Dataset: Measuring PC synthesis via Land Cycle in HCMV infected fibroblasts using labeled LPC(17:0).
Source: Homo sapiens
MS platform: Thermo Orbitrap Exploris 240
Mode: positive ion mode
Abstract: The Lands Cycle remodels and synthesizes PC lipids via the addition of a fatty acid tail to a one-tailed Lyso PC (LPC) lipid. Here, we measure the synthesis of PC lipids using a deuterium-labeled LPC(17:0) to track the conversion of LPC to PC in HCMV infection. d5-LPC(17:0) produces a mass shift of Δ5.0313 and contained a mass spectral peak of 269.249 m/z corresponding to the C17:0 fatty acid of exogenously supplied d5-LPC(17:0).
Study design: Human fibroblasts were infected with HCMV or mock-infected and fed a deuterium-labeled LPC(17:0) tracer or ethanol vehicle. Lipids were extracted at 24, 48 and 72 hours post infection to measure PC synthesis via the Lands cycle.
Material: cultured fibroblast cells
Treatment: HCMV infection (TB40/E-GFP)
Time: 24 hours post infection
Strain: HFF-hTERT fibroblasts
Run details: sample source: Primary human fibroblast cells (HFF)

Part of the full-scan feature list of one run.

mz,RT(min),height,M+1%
209.1172,0.89,7.7e4,-
718.4662,1.41,7.2e4,-
716.4693,1.41,5.7e4,-
658.5110,1.43,7.7e4,-
1066.2177,1.43,7.6e4,-
600.5523,1.43,6.6e4,-
1070.2127,1.43,6.5e4,-
775.4889,1.44,5.1e5,-
772.5305,1.44,4.5e5,-
781.4801,1.44,3.2e5,-
767.5753,1.44,3.2e5,-
430.6965,1.44,2.9e5,-
604.5722,1.44,2.3e5,-
256.8206,1.44,1.7e5,-
610.5631,1.44,1.7e5,-
434.6905,1.44,1.5e5,-
755.6674,1.44,1.5e5,-
752.7090,1.44,1.2e5,-
783.4771,1.44,1.2e5,-
766.6139,1.44,1.2e5,-
370.7408,1.44,1.1e5,-
745.7569,1.44,1.0e5,-
754.7061,1.44,9.6e4,-
779.9636,1.44,9.4e4,-
747.7538,1.44,7.3e4,-
1287.2070,1.44,7.1e4,-
773.5663,1.44,7.0e4,-
662.5178,1.44,7.0e4,-
749.7508,1.44,5.5e4,-
842.3966,1.45,4.2e5,19
1312.0581,1.45,3.3e5,-
838.4026,1.45,2.7e5,33
1016.2725,1.45,2.7e5,-
896.3610,1.45,2.6e5,-
762.6196,1.45,2.5e5,-
1018.2695,1.45,2.5e5,-
1296.1562,1.45,2.5e5,25
1014.2755,1.45,2.4e5,-
1283.2869,1.45,2.3e5,-
662.5306,1.45,2.1e5,30
760.6228,1.45,2.1e5,-
1012.2783,1.45,2.0e5,-
757.6643,1.45,1.9e5,-
1307.1026,1.45,1.9e5,-
1297.1911,1.45,1.7e5,-
753.4619,1.45,1.4e5,-
952.3599,1.45,1.4e5,-
954.8378,1.45,1.1e5,-
753.6705,1.45,1.1e5,-
1271.3785,1.45,9.7e4,-
758.6254,1.45,9.5e4,-
258.8177,1.45,9.5e4,-
906.3462,1.45,8.5e4,-
670.5188,1.45,8.2e4,-
1068.2150,1.45,7.8e4,-
1065.3193,1.45,7.6e4,-
950.8808,1.45,7.6e4,-
1078.2259,1.45,7.2e4,-
777.9666,1.45,6.1e4,-
1268.4199,1.45,5.9e4,-
778.4473,1.47,4.5e5,17
956.3170,1.47,4.2e5,26
608.5663,1.47,3.3e5,-
664.5276,1.47,3.3e5,43
1303.1089,1.47,3.2e5,29
606.5693,1.47,3.1e5,-
668.5216,1.47,2.5e5,-
1301.1119,1.47,2.4e5,-
490.6522,1.47,2.3e5,-
811.4207,1.47,2.2e5,73
1295.1944,1.47,2.1e5,-
773.4918,1.47,2.1e5,-
1285.2837,1.47,1.7e5,-
1020.2665,1.47,1.6e5,-
763.5811,1.47,1.5e5,-
1304.1429,1.47,1.4e5,-
751.4650,1.47,1.4e5,-
1281.2898,1.47,1.3e5,-
728.4772,1.47,1.0e5,-
1279.2929,1.47,9.7e4,-
1275.3725,1.47,9.2e4,-
951.8791,1.47,8.8e4,87
1659.8095,1.47,8.6e4,-
755.4591,1.47,8.3e4,-
1041.2946,1.47,8.2e4,-
1487.9309,1.47,7.8e4,-
868.3801,1.47,7.5e4,-
1277.2963,1.47,7.2e4,-
1297.1177,1.47,6.9e4,-
1069.2766,1.47,6.7e4,-
1282.3252,1.47,6.6e4,-
893.4026,1.47,6.4e4,-
756.7031,1.47,6.1e4,-
1301.6300,1.47,5.5e4,103
228.9653,1.47,5.4e4,-
786.4354,1.48,5.5e5,-
1308.0640,1.48,5.3e5,8
958.3140,1.48,4.7e5,-
1298.1532,1.48,3.8e5,19
770.5335,1.48,3.8e5,-
774.5276,1.48,3.8e5,-
1304.0705,1.48,3.5e5,-
769.5723,1.48,3.1e5,-
954.3199,1.48,3.1e5,-
488.6551,1.48,2.8e5,-
722.4859,1.48,2.6e5,62
1290.2396,1.48,2.3e5,-
546.6137,1.48,2.2e5,-
550.6078,1.48,2.1e5,-
764.6167,1.48,2.0e5,-
768.5364,1.48,1.9e5,-
1287.2814,1.48,1.9e5,-
776.5247,1.48,1.9e5,-
1314.0552,1.48,1.7e5,-
810.4221,1.48,1.5e5,-
1292.2359,1.48,1.5e5,-
953.3585,1.48,1.5e5,72
952.3228,1.48,1.5e5,-
374.7349,1.48,1.4e5,-
771.5695,1.48,1.4e5,-
1302.0742,1.48,1.4e5,-
1366.0222,1.48,1.4e5,-
759.6615,1.48,1.4e5,-
846.3905,1.48,1.3e5,-
1280.3289,1.48,1.3e5,-
552.6048,1.48,1.3e5,-
1309.0992,1.48,1.3e5,-
720.4888,1.48,1.2e5,-
778.5216,1.48,1.1e5,-
1072.2348,1.48,1.1e5,-
612.5602,1.48,1.1e5,-
1273.3759,1.48,1.1e5,-
1136.1838,1.48,1.0e5,-
948.4028,1.48,1.0e5,59
1022.2637,1.48,9.2e4,-
693.5067,1.48,8.3e4,-
1372.0137,1.48,8.2e4,-
815.4145,1.48,7.5e4,-
946.4059,1.48,7.0e4,-
1301.1860,1.48,6.9e4,-
1269.3814,1.48,6.8e4,-
558.6395,1.48,5.4e4,-
1037.8177,1.48,5.2e4,-
633.5880,1.48,5.2e4,-
777.4860,1.50,5.1e5,17
1306.0673,1.50,4.1e5,18
840.3995,1.50,4.0e5,32
898.3579,1.50,3.9e5,21
960.3110,1.50,3.2e5,-
1291.2009,1.50,3.1e5,-
724.4830,1.50,2.9e5,52
765.5781,1.50,2.9e5,-
548.6107,1.50,2.8e5,-
1293.1979,1.50,2.6e5,-
902.3520,1.50,2.4e5,-
788.4324,1.50,2.1e5,-
1294.1596,1.50,2.0e5,-
956.8345,1.50,1.8e5,41
1286.2455,1.50,1.8e5,-
372.7379,1.50,1.6e5,-
1370.0165,1.50,1.5e5,-
1276.3343,1.50,1.5e5,-
836.4057,1.50,1.5e5,-
1364.0262,1.50,1.4e5,-
1076.2287,1.50,1.3e5,-
953.8390,1.50,1.3e5,-
1278.3318,1.50,1.3e5,-
752.4636,1.50,1.3e5,-
428.6994,1.50,1.2e5,-
1289.2040,1.50,1.2e5,-
776.4503,1.50,1.1e5,-
955.8363,1.50,1.1e5,-
950.3635,1.50,1.1e5,-
964.3050,1.50,1.1e5,-
870.3776,1.50,1.1e5,71
1299.1889,1.50,1.1e5,-
1481.9393,1.50,9.9e4,-
946.9238,1.50,9.7e4,-
952.8404,1.50,9.3e4,-
544.6166,1.50,9.0e4,-
1306.1403,1.50,8.9e4,-
869.3789,1.50,8.7e4,-
1657.8118,1.50,8.7e4,-
949.8820,1.50,8.6e4,-
1274.3369,1.50,8.3e4,-
209.1171,1.50,8.1e4,-
494.6463,1.50,8.0e4,-
520.3327,1.50,7.8e4,-
1250.1050,1.50,7.8e4,-
221.1172,1.50,7.5e4,-
1092.2922,1.50,7.4e4,-
895.3993,1.50,7.4e4,-
1065.7998,1.50,7.4e4,-
1071.7542,1.50,7.3e4,-
985.2968,1.50,7.2e4,89
1292.1623,1.50,7.0e4,-
1064.3199,1.50,6.9e4,-
616.5979,1.50,6.6e4,-
768.6113,1.50,6.3e4,-
1282.2503,1.50,6.2e4,-
